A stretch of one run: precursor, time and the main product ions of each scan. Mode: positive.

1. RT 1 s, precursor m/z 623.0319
[289.923,5]; [291.920,4]; [331.938,7];
[351.946,6]; [353.943,4]; [393.960,14];
[413.966,11]; [415.965,11]; [455.978,15];
[457.978,4]; [475.988,16]; [477.984,30];
[540.003,79]; [541.005,9]; [558.015,28];
[623.032,100]

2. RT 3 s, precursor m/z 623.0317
[289.925,5]; [331.939,8]; [351.947,7];
[393.960,16]; [413.968,11]; [415.962,11];
[455.980,15]; [475.989,16]; [477.983,31];
[540.003,89]; [541.007,8]; [558.014,31];
[623.032,100]

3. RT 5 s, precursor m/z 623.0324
[331.940,7]; [351.947,5]; [353.943,4];
[393.961,16]; [413.968,10]; [415.963,10];
[455.980,14]; [457.978,5]; [475.988,18];
[477.983,32]; [540.004,86]; [541.008,9];
[558.015,30]; [623.033,100]

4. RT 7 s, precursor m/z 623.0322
[289.926,5]; [331.940,7]; [351.947,6];
[393.961,13]; [413.966,10]; [415.964,12];
[455.981,14]; [457.976,5]; [475.988,14];
[477.984,30]; [540.002,79]; [541.005,8];
[558.015,27]; [623.032,100]

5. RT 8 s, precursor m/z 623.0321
[289.926,5]; [331.939,8]; [351.948,6];
[353.942,6]; [393.960,16]; [413.968,10];
[415.964,13]; [455.979,15]; [457.977,5];
[475.988,17]; [477.983,36]; [540.002,93];
[541.006,11]; [558.016,28]; [623.031,100]

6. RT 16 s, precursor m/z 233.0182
[92.999,3]; [94.020,100]; [100.964,7];
[104.063,10]; [110.029,7]; [118.980,9];
[120.039,2]; [120.995,3]; [122.055,3];
[126.985,2]; [136.903,16]; [136.991,5];
[138.017,13]; [138.988,3]; [144.999,10];
[160.996,6]; [163.012,6]; [165.010,3];
[174.050,4]; [182.991,2]; [188.994,3]

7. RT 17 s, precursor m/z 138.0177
[66.989,3]; [77.985,11]; [78.991,4];
[79.998,3]; [92.004,22]; [93.010,5];
[94.019,51]; [95.021,3]; [95.998,9];
[107.030,11]; [108.001,3]; [110.017,19];
[111.023,4]; [122.017,5]; [125.013,6];
[136.002,6]; [138.018,100]

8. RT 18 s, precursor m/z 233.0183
[70.013,3]; [94.019,100]; [95.022,5];
[96.984,3]; [98.930,7]; [100.965,7];
[104.064,12]; [112.965,4]; [118.979,10];
[119.983,5]; [120.978,5]; [124.037,11];
[124.947,3]; [126.986,3]; [130.980,5];
[136.903,13]; [136.994,5]; [138.017,22];
[138.991,4]; [144.999,11]; [146.007,3];
[152.034,6]; [163.010,5]; [188.997,3];
[214.119,3]; [216.095,3]

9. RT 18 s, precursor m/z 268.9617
[83.998,4]; [100.068,4]; [100.962,5];
[104.064,7]; [108.039,4]; [118.976,3];
[136.902,9]; [136.992,4]; [138.017,41];
[138.053,23]; [139.020,5]; [140.033,6];
[141.030,29]; [142.032,5]; [146.082,9];
[147.005,4]; [151.013,4]; [156.042,6];
[160.006,4]; [160.100,4]; [161.006,4];
[165.070,11]; [166.004,4]; [166.068,4];
[169.013,5]; [171.019,5]; [181.020,4];
[183.081,12]; [184.016,8]; [184.995,3];
[202.029,7]; [210.098,15]; [211.081,100];
[212.086,4]; [230.037,4]

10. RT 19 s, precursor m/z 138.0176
[64.981,5]; [67.001,3]; [77.984,11];
[78.992,7]; [90.997,3]; [92.003,37];
[93.011,14]; [94.019,54]; [94.991,4];
[95.023,4]; [95.999,15]; [107.030,21];
[110.017,26]; [120.040,8]; [122.019,17];
[123.029,7]; [125.007,7]; [136.003,4];
[136.039,8]; [138.018,100]

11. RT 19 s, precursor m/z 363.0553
[94.020,4]; [95.999,3]; [122.018,3];
[130.999,4]; [131.983,7]; [136.904,7];
[138.017,100]; [139.021,8]; [160.980,4];
[160.998,6]; [166.918,8]; [169.068,4];
[175.015,4]; [175.980,11]; [183.022,4];
[190.994,4]; [204.073,4]; [217.028,5];
[220.997,3]; [228.123,14]; [238.031,5];
[239.032,4]; [245.031,4]; [263.028,4];
[273.033,4]; [275.040,3]; [299.063,4];
[319.074,3]; [323.054,3]; [363.059,4]

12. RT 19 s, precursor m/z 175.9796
[70.013,8]; [94.020,6]; [95.999,100];
[97.003,6]; [98.053,5]; [112.966,5];
[116.945,6]; [118.026,10]; [120.040,23];
[131.982,10]; [132.043,8]; [136.991,12];
[150.976,6]; [154.002,6]; [160.030,9];
[160.073,5]; [168.990,19]

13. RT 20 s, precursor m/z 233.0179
[70.012,4]; [82.005,6]; [92.998,5];
[94.019,42]; [96.000,10]; [98.931,5];
[100.965,4]; [104.061,5]; [107.030,5];
[108.038,18]; [110.019,49]; [118.979,11];
[120.041,5]; [122.056,11]; [124.036,100];
[125.039,10]; [126.017,13]; [126.986,5];
[136.901,10]; [136.994,12]; [138.020,14];
[139.021,5]; [145.000,9]; [149.042,4];
[160.040,6]; [160.077,4]; [162.042,6];
[162.066,6]; [163.009,4]; [173.035,5];
[174.048,18]; [188.993,5]; [191.008,5];
[191.049,13]; [207.094,4]; [230.037,5]

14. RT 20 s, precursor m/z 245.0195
[95.998,7]; [97.001,10]; [100.068,10];
[100.964,47]; [107.032,6]; [108.037,8];
[112.008,10]; [118.979,100]; [119.979,23];
[120.975,14]; [122.056,76]; [123.059,14];
[124.036,78]; [126.052,6]; [126.984,6];
[135.055,5]; [136.038,13]; [136.993,64];
[137.046,7]; [137.991,10]; [138.020,9];
[138.990,15]; [142.001,9]; [142.981,26];
[144.998,10]; [148.994,8]; [156.064,6];
[160.008,9]; [160.997,30]; [168.033,6];
[175.016,10]; [179.008,15]; [181.009,6];
[187.018,10]; [201.071,7]; [243.119,8]

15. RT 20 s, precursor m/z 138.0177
[77.985,17]; [79.004,5]; [79.999,9];
[80.984,12]; [91.011,4]; [91.979,24];
[92.003,43]; [92.982,5]; [93.011,12];
[93.994,15]; [94.019,54]; [96.000,16];
[107.030,9]; [108.002,30]; [109.008,28];
[109.035,4]; [110.017,33]; [111.020,8];
[118.994,77]; [119.997,8]; [120.042,13];
[121.008,4]; [121.037,6]; [122.019,26];
[123.025,6]; [125.010,10]; [126.015,10];
[130.982,5]; [136.027,37]; [138.018,100]

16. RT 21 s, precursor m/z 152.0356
[64.986,4]; [80.000,6]; [92.003,22];
[93.010,16]; [93.984,2]; [94.020,9];
[95.999,8]; [106.021,19]; [107.031,35];
[108.000,8]; [108.038,8]; [109.010,16];
[110.017,16]; [110.042,3]; [120.002,4];
[120.040,35]; [121.048,12]; [122.020,30];
[123.027,17]; [123.051,3]; [123.999,5];
[124.035,5]; [125.007,20]; [132.043,4];
[133.015,9]; [134.021,19]; [134.055,4];
[136.039,4]; [138.019,12]; [150.003,6];
[150.056,14]; [152.036,100]

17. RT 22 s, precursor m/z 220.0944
[94.020,3]; [98.931,2]; [100.964,1];
[107.029,4]; [110.020,2]; [118.994,7];
[120.041,4]; [121.010,2]; [121.048,1];
[125.009,1]; [132.042,3]; [133.014,2];
[134.024,2]; [134.058,3]; [135.029,4];
[136.025,34]; [136.993,3]; [137.026,2];
[148.027,78]; [149.031,7]; [159.032,4];
[160.029,91]; [161.033,5]; [162.046,2];
[163.967,2]; [176.063,13]; [178.994,2];
[185.053,2]; [186.049,8]; [187.057,5];
[188.060,2]; [194.089,2]; [202.083,20];
[203.084,3]; [218.091,3]; [220.095,100]

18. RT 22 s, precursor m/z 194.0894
[80.985,2]; [92.003,9]; [94.018,2];
[95.999,1]; [96.035,2]; [106.022,9];
[107.030,100]; [108.002,3]; [108.036,14];
[109.009,2]; [110.028,4]; [111.997,1];
[120.041,7]; [121.046,1]; [122.021,6];
[123.027,2]; [123.999,1]; [132.042,7];
[133.015,3]; [133.049,3]; [134.022,7];
[134.058,3]; [135.031,2]; [136.038,2];
[137.047,2]; [138.029,21]; [145.000,2];
[146.060,2]; [148.041,7]; [149.047,2];
[150.058,5]; [152.039,2]; [163.028,2];
[176.075,4]; [192.074,4]; [194.090,56]

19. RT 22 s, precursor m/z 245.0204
[94.019,4]; [98.931,4]; [100.964,48];
[101.966,8]; [102.961,6]; [110.962,10];
[112.008,11]; [118.979,100]; [119.981,17];
[120.976,14]; [122.020,4]; [122.057,9];
[123.985,4]; [124.036,27]; [126.987,4];
[130.981,4]; [136.039,6]; [136.993,67];
[137.994,10]; [138.018,5]; [138.992,10];
[142.000,9]; [142.982,15]; [144.999,4];
[157.001,6]; [158.063,6]; [159.018,5];
[160.011,5]; [160.997,30]; [163.008,5];
[179.011,18]; [180.012,7]; [187.019,6];
[201.032,5]; [205.028,4]; [226.116,3]

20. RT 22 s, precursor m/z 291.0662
[100.964,28]; [110.020,13]; [118.979,37];
[120.040,16]; [120.976,14]; [124.036,12];
[126.985,15]; [136.991,37]; [142.983,15];
[144.998,50]; [147.016,13]; [149.031,15];
[157.001,16]; [159.018,17]; [160.996,36];
[163.010,23]; [166.055,19]; [169.004,44];
[170.004,16]; [171.000,13]; [175.015,40];
[187.017,100]; [188.019,24]; [189.015,25];
[191.047,13]; [199.018,14]; [201.032,23];
[203.013,13]; [205.030,60]; [206.038,15];
[229.033,20]; [231.053,23]; [232.057,13];
[247.045,19]; [252.064,13]; [270.076,20]

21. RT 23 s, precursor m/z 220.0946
[94.020,2]; [98.931,4]; [100.965,4];
[107.031,6]; [110.018,5]; [118.980,7];
[118.994,10]; [120.042,4]; [121.011,3];
[132.042,5]; [133.015,2]; [134.023,4];
[134.059,4]; [135.031,5]; [136.025,38];
[136.993,6]; [137.009,4]; [146.060,3];
[148.027,100]; [149.030,6]; [159.033,4];
[160.029,73]; [161.031,5]; [162.046,3];
[163.966,4]; [174.061,3]; [176.040,3];
[176.065,12]; [178.992,4]; [185.055,3];
[186.050,4]; [187.056,6]; [194.090,4];
[202.083,20]; [218.095,5]; [220.095,94]

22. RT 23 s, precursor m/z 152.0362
[80.001,14]; [92.004,4]; [93.011,2];
[94.020,5]; [95.015,2]; [95.997,1];
[106.023,3]; [107.030,6]; [108.002,10];
[108.037,2]; [109.010,100]; [109.034,1];
[110.016,9]; [117.017,2]; [120.005,1];
[120.040,3]; [121.048,2]; [122.021,8];
[122.046,1]; [123.029,4]; [124.036,2];
[125.008,3]; [126.016,3]; [132.043,1];
[133.016,2]; [134.022,8]; [135.027,1];
[135.055,1]; [136.003,1]; [136.039,4];
[138.018,1]; [141.003,1]; [150.004,2];
[150.057,16]; [152.037,23]

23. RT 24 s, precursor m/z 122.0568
[64.985,2]; [79.004,2]; [80.001,2];
[92.003,30]; [93.007,2]; [94.019,2];
[96.000,3]; [106.022,14]; [107.030,100];
[108.033,8]; [109.009,2]; [110.019,2];
[120.041,1]; [122.057,16]

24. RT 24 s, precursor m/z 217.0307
[94.020,10]; [98.931,41]; [100.965,29];
[101.967,8]; [107.030,16]; [110.018,33];
[116.946,21]; [118.979,67]; [119.979,9];
[120.979,11]; [132.997,13]; [133.014,8];
[136.025,37]; [136.993,51]; [137.034,9];
[138.990,14]; [144.047,10]; [144.999,10];
[146.059,12]; [148.027,100]; [152.972,10];
[154.988,12]; [157.002,12]; [159.032,12];
[160.030,94]; [161.036,9]; [163.013,9];
[171.017,10]; [172.082,10]; [172.997,10];
[174.062,14]; [175.015,21]; [176.063,9];
[187.017,9]; [202.081,29]; [215.093,10]

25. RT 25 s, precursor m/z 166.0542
[79.005,5]; [80.000,14]; [92.003,12];
[93.010,9]; [94.019,24]; [95.998,7];
[100.964,13]; [103.011,15]; [106.023,18];
[107.030,79]; [108.002,56]; [108.035,9];
[109.009,20]; [110.017,9]; [118.978,27];
[120.041,100]; [121.048,20]; [122.020,46];
[122.053,5]; [123.028,68]; [124.034,9];
[125.008,11]; [126.016,5]; [133.015,17];
[134.021,8]; [136.038,12]; [136.992,20];
[146.025,5]; [147.033,6]; [148.041,13];
[150.056,6]; [151.028,19]; [162.029,7];
[164.039,7]; [164.075,24]; [166.054,63]

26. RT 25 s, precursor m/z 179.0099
[92.004,43]; [93.011,94]; [94.020,42];
[96.000,23]; [106.023,24]; [107.030,75];
[108.002,27]; [108.035,17]; [110.017,26];
[111.004,15]; [111.998,14]; [117.018,12];
[118.025,16]; [118.978,26]; [120.040,100];
[121.043,22]; [122.020,47]; [123.028,53];
[125.009,12]; [126.016,14]; [131.021,16];
[132.043,33]; [133.047,13]; [134.023,37];
[134.059,24]; [136.038,91]; [137.046,29];
[147.032,15]; [149.034,18]; [151.028,81];
[152.033,14]; [161.078,12]; [162.028,24];
[162.059,29]; [164.038,46]; [165.046,17]

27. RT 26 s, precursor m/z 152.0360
[80.000,16]; [80.985,4]; [91.008,2];
[92.003,6]; [93.010,6]; [93.994,4];
[94.019,8]; [95.015,3]; [105.998,4];
[106.022,10]; [107.030,11]; [108.001,29];
[109.010,81]; [109.035,3]; [110.017,9];
[117.016,12]; [120.005,11]; [120.040,9];
[121.046,3]; [122.021,23]; [123.027,14];
[124.000,3]; [124.036,4]; [126.016,10];
[133.012,7]; [133.042,3]; [134.022,16];
[134.059,3]; [134.975,3]; [135.023,4];
[135.054,5]; [136.039,4]; [148.038,3];
[150.003,7]; [150.056,100]; [152.037,29]

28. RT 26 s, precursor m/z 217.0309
[94.019,10]; [98.931,57]; [100.965,23];
[107.029,26]; [110.018,100]; [116.945,27];
[118.980,48]; [119.979,9]; [120.975,12];
[123.006,18]; [132.043,22]; [134.059,14];
[134.961,16]; [136.024,34]; [136.992,36];
[138.991,11]; [144.999,12]; [146.025,14];
[146.060,21]; [147.017,13]; [148.027,75];
[154.988,11]; [158.062,12]; [159.034,11];
[160.029,85]; [171.017,10]; [172.052,10];
[172.081,23]; [172.997,10]; [174.060,24];
[175.061,11]; [176.063,11]; [190.093,16];
[202.081,29]; [203.066,9]; [215.092,13]

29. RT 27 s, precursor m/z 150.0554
[80.000,5]; [80.985,7]; [81.009,1];
[92.004,2]; [93.011,2]; [93.994,2];
[94.020,4]; [96.000,2]; [104.006,4];
[105.005,1]; [105.996,2]; [106.022,2];
[107.030,6]; [108.001,25]; [108.037,1];
[109.009,18]; [110.017,2]; [117.016,6];
[118.995,1]; [120.004,9]; [120.040,3];
[121.036,1]; [122.020,19]; [123.026,8];
[125.007,2]; [126.016,9]; [131.023,6];
[132.041,3]; [133.014,9]; [133.045,2];
[134.022,7]; [135.022,4]; [135.056,1];
[148.040,4]; [148.077,2]; [150.056,100]

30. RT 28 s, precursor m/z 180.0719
[92.004,9]; [93.011,16]; [94.018,9];
[95.999,14]; [106.022,12]; [107.030,38];
[108.002,39]; [108.037,9]; [109.010,22];
[110.018,10]; [117.016,8]; [118.024,7];
[120.041,47]; [121.046,15]; [122.020,23];
[123.029,18]; [126.016,5]; [132.044,18];
[133.015,6]; [134.022,29]; [134.060,9];
[135.031,12]; [136.003,6]; [136.039,100];
[137.046,14]; [138.019,6]; [139.026,6];
[146.060,6]; [148.042,7]; [151.028,59];
[152.034,7]; [162.059,10]; [164.039,23];
[178.056,14]; [178.093,24]; [180.072,76]

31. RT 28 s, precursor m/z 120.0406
[79.009,4]; [80.001,3]; [91.008,14];
[92.003,35]; [95.005,5]; [103.010,22];
[106.021,14]; [107.030,100]; [108.034,5];
[110.020,4]; [118.025,5]; [120.042,8]

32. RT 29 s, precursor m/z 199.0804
[80.000,6]; [93.000,4]; [94.020,5];
[95.016,4]; [98.931,7]; [107.018,14];
[108.026,35]; [109.034,57]; [110.038,5];
[111.013,6]; [116.945,5]; [118.024,4];
[120.029,7]; [121.036,81]; [122.021,5];
[122.043,9]; [125.032,24]; [132.030,4];
[133.039,66]; [134.023,4]; [134.045,10];
[135.055,100]; [136.056,8]; [137.034,21];
[138.020,7]; [145.041,22]; [146.049,4];
[151.053,10]; [152.036,5]; [163.054,55];
[164.057,4]; [181.068,11]; [182.125,9];
[185.041,5]; [197.103,5]; [199.080,6]

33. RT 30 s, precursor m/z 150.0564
[80.000,7]; [80.985,9]; [81.008,1];
[92.004,2]; [93.011,1]; [94.019,2];
[96.001,2]; [96.020,1]; [104.006,3];
[106.022,2]; [107.030,4]; [108.002,24];
[108.037,1]; [109.010,24]; [110.017,3];
[117.017,4]; [118.022,1]; [120.004,10];
[120.041,3]; [122.021,17]; [123.028,3];
[123.052,1]; [124.000,1]; [126.016,9];
[131.023,4]; [132.006,1]; [132.042,3];
[133.014,5]; [133.040,1]; [134.022,6];
[134.058,1]; [135.030,3]; [135.055,1];
[148.041,4]; [148.076,3]; [150.057,100]

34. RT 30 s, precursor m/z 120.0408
[76.985,4]; [91.008,10]; [92.003,31];
[102.001,4]; [103.012,15]; [104.013,4];
[105.002,9]; [106.023,18]; [107.030,100];
[118.025,5]; [120.041,13]

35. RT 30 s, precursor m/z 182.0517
[80.001,5]; [92.004,3]; [93.011,3];
[94.019,3]; [95.999,6]; [100.964,6];
[106.024,3]; [107.031,11]; [108.002,45];
[108.038,5]; [109.009,20]; [110.018,5];
[118.979,10]; [120.042,7]; [121.043,3];
[122.021,16]; [123.028,13]; [124.001,3];
[126.016,6]; [134.023,8]; [134.059,2];
[135.028,3]; [135.055,3]; [136.039,100];
[136.994,8]; [137.044,14]; [138.018,6];
[139.027,8]; [151.029,17]; [152.034,3];
[162.058,3]; [164.039,19]; [165.046,3];
[180.072,23]; [180.107,5]; [182.052,14]

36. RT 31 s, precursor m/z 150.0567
[77.985,1]; [80.001,8]; [80.985,15];
[81.008,2]; [92.003,2]; [93.012,2];
[94.020,2]; [95.999,2]; [104.007,2];
[106.022,3]; [107.025,3]; [108.002,23];
[109.010,28]; [110.017,4]; [117.017,4];
[119.021,1]; [120.004,13]; [120.040,2];
[122.021,13]; [123.026,2]; [124.036,1];
[125.009,1]; [126.016,11]; [127.020,1];
[130.026,1]; [131.027,1]; [132.043,4];
[133.015,2]; [133.046,1]; [134.022,8];
[134.058,1]; [135.029,3]; [137.010,2];
[148.042,2]; [148.077,3]; [150.057,100]

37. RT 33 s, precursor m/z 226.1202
[70.014,12]; [83.997,9]; [94.019,6];
[96.036,38]; [98.052,30]; [108.002,6];
[109.010,11]; [122.021,8]; [122.055,5];
[123.064,9]; [124.036,7]; [124.073,28];
[125.032,18]; [126.016,5]; [126.089,9];
[134.023,10]; [136.039,13]; [137.046,9];
[148.041,6]; [150.020,7]; [150.056,7];
[152.036,6]; [152.073,31]; [153.076,6];
[154.040,5]; [162.059,6]; [164.039,8];
[165.060,11]; [178.055,23]; [180.071,10];
[181.068,16]; [208.108,11]; [209.104,10];
[224.068,12]; [224.105,16]; [226.121,100]

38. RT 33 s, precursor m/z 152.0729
[79.005,4]; [80.001,12]; [80.985,93];
[81.989,3]; [92.004,5]; [93.012,5];
[94.019,6]; [95.999,5]; [104.007,2];
[106.023,11]; [107.030,6]; [108.002,27];
[108.038,4]; [109.010,41]; [110.017,9];
[117.017,4]; [118.024,4]; [120.004,18];
[120.040,3]; [122.020,21]; [123.026,4];
[124.003,3]; [124.038,7]; [125.010,3];
[126.016,17]; [132.044,3]; [133.014,5];
[133.038,2]; [134.023,14]; [134.059,5];
[135.028,3]; [137.010,11]; [137.046,5];
[150.022,4]; [150.057,100]; [152.073,6]

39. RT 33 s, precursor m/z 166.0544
[79.006,4]; [80.001,5]; [80.985,4];
[91.008,7]; [92.003,4]; [93.024,4];
[94.020,5]; [95.013,3]; [103.011,57];
[104.013,4]; [105.003,4]; [106.021,4];
[107.019,23]; [108.002,8]; [108.025,7];
[109.010,8]; [110.018,3]; [117.016,2];
[118.025,6]; [119.021,21]; [120.041,100];
[121.042,11]; [122.021,12]; [123.028,14];
[124.036,3]; [125.007,3]; [133.015,5];
[134.023,4]; [136.039,9]; [138.019,4];
[147.031,3]; [148.041,6]; [149.035,2];
[164.038,6]; [164.074,12]; [166.055,19]

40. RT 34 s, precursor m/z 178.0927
[92.003,8]; [93.012,4]; [94.020,3];
[104.006,3]; [106.022,5]; [107.031,58];
[108.002,4]; [108.038,22]; [117.017,5];
[118.025,5]; [120.041,59]; [121.048,12];
[122.021,7]; [123.029,6]; [125.008,4];
[130.027,4]; [131.027,4]; [132.007,3];
[132.043,58]; [133.015,25]; [133.049,14];
[134.023,10]; [134.059,9]; [135.031,3];
[135.064,4]; [136.038,8]; [137.046,4];
[146.025,5]; [146.061,6]; [148.042,7];
[151.029,4]; [160.043,7]; [165.046,4];
[176.041,8]; [176.078,4]; [178.093,100]

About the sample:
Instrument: impact HD
Time: day 2
Material: ground coffee culture extract
Extract: 50% methanol in water
Run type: medium control
Project: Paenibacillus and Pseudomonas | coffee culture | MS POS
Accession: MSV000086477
